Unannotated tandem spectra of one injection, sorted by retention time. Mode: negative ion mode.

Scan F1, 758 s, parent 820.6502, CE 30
(746.562, 53) (445.522, 25) (401.441, 24) (349.730, 24) (342.688, 22) (297.271, 28) (296.266, 31) (295.268, 35) (283.257, 33) (282.253, 100) (281.250, 83) (256.238, 48) (255.233, 48) (140.855, 25) (118.958, 20)

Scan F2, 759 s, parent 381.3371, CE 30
(381.339, 100) (348.185, 12) (213.004, 10) (170.929, 10) (59.014, 13)

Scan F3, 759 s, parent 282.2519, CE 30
(282.252, 100) (241.905, 7) (237.754, 6) (132.927, 7) (102.914, 8) (99.940, 7)

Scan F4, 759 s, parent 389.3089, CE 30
(327.357, 6) (145.783, 5) (120.349, 5) (101.242, 5) (87.009, 9) (79.689, 5) (74.505, 5) (59.014, 100)

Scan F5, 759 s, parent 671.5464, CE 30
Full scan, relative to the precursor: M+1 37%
(250.305, 98) (153.756, 100)

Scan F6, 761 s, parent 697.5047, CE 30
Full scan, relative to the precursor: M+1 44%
(685.714, 83) (474.650, 97) (178.050, 86) (148.478, 71) (115.585, 100)

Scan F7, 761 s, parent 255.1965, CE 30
(255.197, 100) (185.064, 4)

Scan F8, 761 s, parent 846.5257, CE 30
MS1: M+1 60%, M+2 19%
(790.857, 4) (765.519, 5) (764.518, 28) (480.313, 9) (302.222, 6) (301.217, 100) (283.301, 5) (283.264, 67) (257.229, 24) (203.181, 6) (140.012, 9)

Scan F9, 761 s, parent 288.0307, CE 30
(228.981, 6) (227.974, 16) (203.973, 12) (185.963, 6) (59.014, 100)

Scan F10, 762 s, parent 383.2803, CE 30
(383.277, 100) (348.456, 20) (158.235, 22) (111.523, 20) (88.809, 18) (86.574, 20) (72.453, 21) (68.366, 19) (59.014, 22)

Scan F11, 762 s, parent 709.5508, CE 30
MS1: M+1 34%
(709.552, 12) (673.435, 13) (669.685, 10) (596.883, 10) (453.255, 9) (289.298, 9) (288.292, 100) (241.218, 29) (193.869, 10)

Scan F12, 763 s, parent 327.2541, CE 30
(327.257, 100) (201.206, 15) (132.144, 16) (59.014, 51)

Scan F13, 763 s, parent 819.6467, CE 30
(747.615, 29) (746.565, 75) (622.208, 16) (550.947, 16) (540.859, 17) (360.379, 18) (309.280, 24) (303.232, 30) (296.266, 23) (283.257, 27) (282.252, 92) (281.248, 100) (267.234, 20) (265.709, 18) (256.236, 20) (255.234, 39) (234.807, 14) (185.070, 15)

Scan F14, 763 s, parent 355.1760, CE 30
(59.014, 100)

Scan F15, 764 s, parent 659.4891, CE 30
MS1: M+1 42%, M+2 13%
(334.799, 91) (292.216, 100) (192.797, 98) (92.929, 90)

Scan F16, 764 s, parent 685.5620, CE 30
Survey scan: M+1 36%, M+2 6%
(176.109, 92) (90.182, 91) (83.597, 100)

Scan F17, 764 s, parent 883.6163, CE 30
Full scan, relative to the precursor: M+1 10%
(809.580, 44) (803.728, 14) (305.241, 34) (304.235, 100) (303.231, 80) (297.273, 26) (296.268, 39) (295.264, 25) (168.044, 13)

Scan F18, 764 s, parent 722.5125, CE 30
(276.207, 63) (275.203, 100) (169.590, 26) (166.485, 34) (160.528, 28) (110.161, 28) (83.128, 28)

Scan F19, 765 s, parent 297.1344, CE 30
(51.012, 100)

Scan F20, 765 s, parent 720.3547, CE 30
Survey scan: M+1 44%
(630.370, 96) (318.729, 100) (317.443, 83) (284.618, 79) (214.740, 96) (133.324, 95) (104.384, 78)

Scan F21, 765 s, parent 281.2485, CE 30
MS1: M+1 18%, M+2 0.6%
(281.249, 100) (237.186, 1)

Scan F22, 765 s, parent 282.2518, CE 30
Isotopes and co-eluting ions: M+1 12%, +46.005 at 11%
(282.251, 100) (232.185, 9) (143.731, 8) (62.773, 8)

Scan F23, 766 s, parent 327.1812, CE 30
(59.014, 100)

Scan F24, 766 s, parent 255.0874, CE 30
(255.305, 1) (255.259, 1) (255.233, 100) (255.197, 11) (255.160, 2) (255.125, 1)

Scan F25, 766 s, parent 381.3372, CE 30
(381.338, 100) (280.812, 10) (154.939, 10) (110.370, 13) (71.174, 11) (67.817, 9) (66.459, 9) (55.424, 10) (50.397, 10)

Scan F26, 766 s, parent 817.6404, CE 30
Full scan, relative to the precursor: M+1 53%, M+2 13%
(747.605, 56) (746.564, 53) (310.753, 15) (309.280, 45) (303.233, 100) (297.272, 18) (296.269, 23) (295.265, 46) (282.253, 29) (281.249, 45) (278.863, 16) (269.248, 20) (268.237, 28) (267.233, 31) (256.238, 24) (206.240, 16) (168.044, 28) (139.003, 15)

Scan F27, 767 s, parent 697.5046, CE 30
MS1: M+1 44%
(636.924, 57) (487.242, 69) (409.388, 54) (253.218, 100)

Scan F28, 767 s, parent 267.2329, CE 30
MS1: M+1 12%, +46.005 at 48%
(267.233, 100) (243.813, 5) (161.770, 6) (132.371, 6) (96.522, 5) (73.197, 7) (60.723, 6) (58.549, 6) (51.764, 5)

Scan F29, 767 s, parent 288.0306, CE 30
(228.980, 6) (227.973, 17) (203.973, 10) (185.963, 4) (59.014, 100)

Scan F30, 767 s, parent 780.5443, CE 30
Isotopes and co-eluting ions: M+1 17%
(780.543, 28) (680.378, 6) (554.612, 6) (497.413, 6) (494.308, 9) (305.241, 57) (304.236, 100) (303.233, 96) (297.272, 21) (296.268, 63) (295.266, 55) (187.985, 7) (140.012, 9) (93.008, 7)

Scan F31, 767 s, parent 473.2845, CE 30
(473.284, 100) (384.653, 6) (143.072, 7) (100.038, 5) (96.929, 6) (59.014, 35)

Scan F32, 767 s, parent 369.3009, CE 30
(99.009, 63) (63.885, 33) (59.014, 100)

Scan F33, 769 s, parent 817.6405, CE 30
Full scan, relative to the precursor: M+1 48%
(744.555, 64) (621.568, 7) (501.072, 8) (466.282, 7) (295.266, 61) (282.251, 8) (281.250, 49) (269.248, 64) (267.233, 100) (255.234, 19) (241.220, 20) (178.011, 7) (168.043, 7) (103.964, 7)

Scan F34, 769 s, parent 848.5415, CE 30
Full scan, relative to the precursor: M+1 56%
(766.539, 12) (577.515, 7) (353.906, 7) (306.252, 11) (305.249, 100) (281.247, 31)

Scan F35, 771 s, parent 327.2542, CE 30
(327.257, 100) (221.188, 19) (113.062, 21) (88.048, 18) (59.014, 73)

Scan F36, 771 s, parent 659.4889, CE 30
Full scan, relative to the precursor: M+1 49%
(379.829, 100) (175.175, 82) (74.029, 92) (71.038, 99) (71.014, 85)

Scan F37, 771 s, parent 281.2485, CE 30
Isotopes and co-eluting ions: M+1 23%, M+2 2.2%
(281.249, 100) (237.186, 1)

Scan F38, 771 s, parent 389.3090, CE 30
(188.528, 5) (180.354, 4) (116.508, 5) (87.009, 8) (61.560, 5) (59.014, 100)

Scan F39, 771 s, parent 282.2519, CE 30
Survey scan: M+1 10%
(282.252, 100) (262.267, 7) (131.798, 6) (95.005, 6) (66.149, 8)

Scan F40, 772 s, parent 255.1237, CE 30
(255.123, 100) (211.134, 76)

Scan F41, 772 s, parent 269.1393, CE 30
(59.014, 100)

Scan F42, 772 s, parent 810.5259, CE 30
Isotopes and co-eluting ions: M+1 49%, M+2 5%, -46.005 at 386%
(728.523, 22) (466.294, 5) (280.235, 7) (279.233, 100) (269.249, 31)

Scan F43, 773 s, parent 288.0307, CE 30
(228.981, 6) (227.973, 15) (203.972, 10) (185.962, 5) (59.014, 100)

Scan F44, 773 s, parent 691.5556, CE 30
(270.252, 49) (269.249, 60) (242.221, 64) (241.217, 100) (140.012, 6)

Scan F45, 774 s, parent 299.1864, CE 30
(299.189, 100) (281.213, 37) (281.172, 35) (133.035, 33) (87.009, 61) (73.908, 31) (59.014, 72)

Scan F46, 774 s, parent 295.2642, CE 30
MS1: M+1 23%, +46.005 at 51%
(295.265, 100) (178.138, 13) (117.901, 16) (87.009, 13)

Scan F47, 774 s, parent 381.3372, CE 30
(381.336, 100) (371.548, 12) (249.404, 16) (198.274, 14) (191.773, 14) (87.857, 14) (74.206, 17) (66.775, 14) (59.014, 23) (52.323, 15)

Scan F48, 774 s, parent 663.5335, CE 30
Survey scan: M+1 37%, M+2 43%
(462.667, 98) (242.150, 82) (191.190, 100) (85.298, 90)

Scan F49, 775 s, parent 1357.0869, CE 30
(1349.068, 4) (841.973, 4) (729.531, 22) (728.523, 27) (280.237, 23) (279.233, 100) (270.253, 9) (269.247, 29)

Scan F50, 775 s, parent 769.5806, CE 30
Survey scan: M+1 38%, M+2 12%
(398.581, 13) (372.753, 12) (141.017, 100) (132.599, 11) (99.586, 9)

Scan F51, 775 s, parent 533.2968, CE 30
(501.647, 48) (194.091, 47) (133.549, 54) (103.086, 48) (59.014, 100) (58.822, 41)

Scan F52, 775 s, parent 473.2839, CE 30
(473.282, 100) (108.148, 7) (87.009, 11) (59.014, 35) (59.010, 8)

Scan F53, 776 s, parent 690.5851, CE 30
(270.252, 5) (269.249, 69) (242.221, 6) (241.217, 100) (140.012, 4)

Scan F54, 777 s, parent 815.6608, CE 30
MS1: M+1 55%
(437.712, 17) (420.872, 16) (296.268, 50) (295.265, 64) (282.253, 81) (281.248, 100) (143.072, 60)

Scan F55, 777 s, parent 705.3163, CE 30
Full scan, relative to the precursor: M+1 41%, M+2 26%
(646.298, 31) (645.296, 100) (629.269, 56) (561.203, 94) (336.253, 22) (297.271, 26) (209.801, 30) (76.003, 24)

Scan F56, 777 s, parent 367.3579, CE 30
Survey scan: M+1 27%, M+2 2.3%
(367.358, 100) (323.259, 1)

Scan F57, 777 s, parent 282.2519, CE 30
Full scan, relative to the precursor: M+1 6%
(282.252, 100) (255.799, 8) (154.577, 7) (138.664, 7) (59.014, 7) (57.521, 7) (56.721, 7)

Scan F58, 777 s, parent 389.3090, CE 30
(234.480, 5) (125.329, 5) (107.650, 5) (105.658, 6) (101.594, 5) (97.066, 5) (59.014, 100) (57.035, 6)

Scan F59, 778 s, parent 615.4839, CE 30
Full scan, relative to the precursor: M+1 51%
(596.359, 94) (408.879, 94) (300.018, 93) (259.123, 100) (244.895, 93)

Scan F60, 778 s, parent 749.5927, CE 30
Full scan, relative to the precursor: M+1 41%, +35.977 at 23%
(699.811, 6) (304.237, 16) (303.234, 21) (247.019, 7) (135.819, 5) (121.029, 100) (83.964, 5)

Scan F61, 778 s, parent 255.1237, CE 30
(255.123, 100) (156.126, 48)

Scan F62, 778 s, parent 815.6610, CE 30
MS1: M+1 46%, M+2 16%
(519.152, 52) (477.119, 51) (282.253, 53) (281.250, 73) (267.234, 100) (251.164, 47) (228.108, 46) (87.918, 44)

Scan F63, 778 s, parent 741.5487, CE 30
(615.643, 4) (284.268, 26) (283.264, 36) (281.249, 27) (280.237, 6) (279.233, 10) (278.221, 71) (277.256, 4) (277.217, 100) (267.235, 10) (140.012, 5) (112.986, 28)

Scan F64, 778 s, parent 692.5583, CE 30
(559.468, 9) (271.255, 43) (270.252, 64) (269.249, 61) (243.225, 38) (242.221, 100) (241.217, 79) (222.016, 9)

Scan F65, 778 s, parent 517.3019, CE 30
(217.746, 32) (177.980, 38) (165.176, 33) (116.137, 31) (113.060, 40) (111.046, 37) (97.066, 35) (75.055, 33) (59.014, 100)

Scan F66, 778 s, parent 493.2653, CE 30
(304.332, 26) (127.155, 29) (113.061, 29) (109.086, 25) (99.889, 26) (78.966, 31) (59.014, 100)

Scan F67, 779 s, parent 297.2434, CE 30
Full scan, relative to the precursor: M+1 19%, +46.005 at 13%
(297.243, 100) (59.014, 5)

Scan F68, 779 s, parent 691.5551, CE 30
(467.296, 4) (271.259, 4) (270.252, 56) (269.249, 67) (242.221, 63) (241.217, 100) (196.039, 4) (140.012, 7)

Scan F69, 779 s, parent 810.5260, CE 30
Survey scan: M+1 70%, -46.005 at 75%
(728.526, 28) (524.669, 5) (378.676, 6) (303.234, 12) (291.141, 6) (279.233, 100) (269.248, 40)

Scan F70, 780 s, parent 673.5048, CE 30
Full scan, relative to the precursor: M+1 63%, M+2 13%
(631.163, 100) (153.644, 87) (122.384, 88)

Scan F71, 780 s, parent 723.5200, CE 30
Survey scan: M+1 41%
(666.406, 94) (359.061, 88) (323.658, 92) (290.219, 100)

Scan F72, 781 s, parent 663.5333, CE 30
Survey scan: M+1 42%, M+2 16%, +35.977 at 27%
(313.444, 99) (208.338, 100) (201.517, 87) (94.201, 99) (77.329, 100) (72.006, 94)

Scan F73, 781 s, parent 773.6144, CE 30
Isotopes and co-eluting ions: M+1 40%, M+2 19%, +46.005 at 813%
(625.387, 37) (525.113, 38) (342.710, 41) (282.253, 46) (281.248, 42) (165.060, 40) (145.051, 100) (87.009, 73)

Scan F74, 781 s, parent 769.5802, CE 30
(452.909, 29) (437.917, 35) (421.697, 33) (281.249, 100) (279.233, 35) (235.949, 40) (235.766, 35) (141.017, 49)

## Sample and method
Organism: Caenorhabditis elegans
MS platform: Thermo Orbitrap ID-X Tribrid
Genotype: wild type
Method: negative mode lipidomics, C18
Medium: NGM plates with OP50, 51 mM NaCl
Material: whole worms (day 1 adults)
Time: day 1 adult
Sample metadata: sample source: C.Elegans tissue
Title: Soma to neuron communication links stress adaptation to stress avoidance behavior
